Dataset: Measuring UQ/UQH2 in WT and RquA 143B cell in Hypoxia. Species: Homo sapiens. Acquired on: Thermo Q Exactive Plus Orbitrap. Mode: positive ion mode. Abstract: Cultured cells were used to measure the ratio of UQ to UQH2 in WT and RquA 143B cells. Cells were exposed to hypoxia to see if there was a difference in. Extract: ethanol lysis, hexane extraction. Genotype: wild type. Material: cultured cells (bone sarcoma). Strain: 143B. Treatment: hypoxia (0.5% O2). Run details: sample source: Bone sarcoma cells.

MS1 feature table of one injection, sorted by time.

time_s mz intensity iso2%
586 611.595 6.0e4 -
586 776.545 1.7e5 -
586 664.519 5.4e4 -
586 703.829 5.0e4 -
586 863.657 4.6e4 -
586 765.041 9.2e4 -
586 868.515 6.5e4 -
586 793.040 6.1e4 -
586 678.534 5.8e4 -
586 800.056 6.4e4 -
586 808.075 6.3e4 -
586 689.558 4.9e4 -
586 864.509 7.2e4 -
586 887.524 6.4e4 -
586 760.303 5.9e4 -
586 843.724 4.8e4 -
586 890.521 5.8e4 -
586 758.041 3.8e4 -
586 825.664 1.5e5 -
586 844.482 7.9e4 -
586 803.653 7.4e4 -
586 854.494 5.8e4 -
586 810.071 5.3e4 -
586 899.499 5.1e4 -
586 791.643 1.2e5 -
586 803.639 7.9e4 -
586 651.392 6.4e4 -
586 737.563 5.6e4 -
586 942.467 5.3e4 -
586 816.052 5.3e4 -
587 768.033 7.3e4 -
587 786.044 7.3e4 -
587 777.032 5.9e4 -
587 799.054 4.5e4 -
587 941.475 4.3e4 -
587 865.505 4.5e4 -
587 801.055 6.5e4 -
587 860.488 5.5e4 -
587 888.531 7.1e4 -
587 789.028 6.3e4 -
587 863.646 4.2e4 -
587 767.044 5.3e4 -
587 875.508 4.3e4 -
587 890.510 3.8e4 -
587 901.508 6.0e4 -
587 659.877 8.1e4 -
587 886.534 7.8e4 -
587 850.646 6.6e4 -
587 754.033 6.6e4 -
587 846.499 5.0e4 -
587 791.027 4.5e4 -
587 825.473 4.5e4 -
587 790.022 4.4e4 -
588 784.027 5.1e4 -
588 882.502 4.5e4 -
588 703.829 3.9e4 -
588 807.584 1.1e5 -
588 832.589 7.9e4 -
588 817.567 4.3e4 -
588 841.462 4.3e4 -
588 842.567 5.5e4 -
588 737.546 4.6e4 -
588 805.040 4.0e4 -
588 862.484 5.6e4 -
588 776.036 3.8e4 -
588 939.469 5.0e4 -
588 632.417 4.8e4 -
588 733.953 4.3e4 -
589 886.551 7.0e4 -
589 825.462 4.7e4 -
589 705.336 3.8e4 -
589 839.464 4.0e4 -
589 826.622 6.3e4 -
589 879.502 6.1e4 -
589 849.485 5.0e4 -
589 604.530 4.7e4 -
589 854.480 4.0e4 -
589 875.484 4.7e4 -
589 659.376 1.1e5 -
589 972.736 4.6e4 -
589 774.046 5.1e4 -
590 887.555 4.5e4 -
590 705.847 4.3e4 -
590 861.621 4.4e4 -
590 851.480 8.6e4 -
590 825.652 9.6e4 -
590 856.423 8.4e4 -
590 836.478 7.8e4 -
590 857.441 5.4e4 -
590 796.475 4.5e4 -
590 824.455 5.9e4 -
590 826.613 5.6e4 -
590 798.482 4.5e4 -
590 733.961 4.2e4 -
590 840.448 3.9e4 -
590 731.590 6.9e4 -
590 702.532 6.8e4 -
590 760.881 4.5e4 -
590 828.665 3.8e4 -
591 876.492 8.3e4 -
591 838.444 5.8e4 -
591 862.484 4.9e4 -
591 850.481 1.3e5 -
591 615.627 4.8e4 -
591 882.487 3.9e4 -
591 797.478 5.7e4 -
591 775.035 3.8e4 -
591 632.921 3.8e4 -
591 849.479 5.8e4 -
591 862.632 4.6e4 -
592 862.656 5.2e4 -
592 795.466 1.1e5 -
592 791.627 7.2e4 -
592 886.548 5.6e4 -
592 830.442 4.0e4 -
592 874.477 6.4e4 -
592 857.433 5.9e4 -
592 853.474 5.0e4 -
592 839.445 4.4e4 -
592 803.645 4.4e4 -
592 708.534 1.4e5 -
592 880.509 6.6e4 -
592 861.477 3.7e4 -
593 879.508 6.5e4 -
593 846.490 5.2e4 -
593 825.665 8.0e4 -
593 858.446 5.5e4 -
594 774.058 4.6e4 -
594 857.443 4.0e4 -
594 731.586 6.2e4 -
594 886.545 5.5e4 -
594 708.534 1.5e5 -
594 803.641 4.3e4 -
595 731.598 5.8e4 -
595 858.472 4.6e4 -
595 738.523 4.3e4 -
595 825.664 7.7e4 -
595 828.668 4.0e4 -
595 708.553 1.4e5 -
595 805.505 3.8e4 -
595 837.645 5.7e4 -
596 862.632 4.4e4 -
596 755.565 9.2e4 -
596 858.485 4.6e4 -
596 737.572 4.2e4 -
596 861.622 4.5e4 -
596 708.535 1.6e5 -
596 607.494 3.9e4 -
597 753.550 6.8e4 -
597 702.522 6.2e4 -
597 902.570 4.0e4 -
597 753.543 6.8e4 -
597 876.489 5.1e4 -
598 887.558 4.6e4 -
598 702.536 5.8e4 -
598 858.481 4.2e4 -
598 631.549 4.1e4 -
598 756.560 9.6e4 -
598 702.523 5.8e4 -
598 861.620 4.4e4 -
599 804.580 7.6e4 -
599 702.536 6.3e4 -
599 737.570 3.8e4 -
599 755.562 1.1e5 -
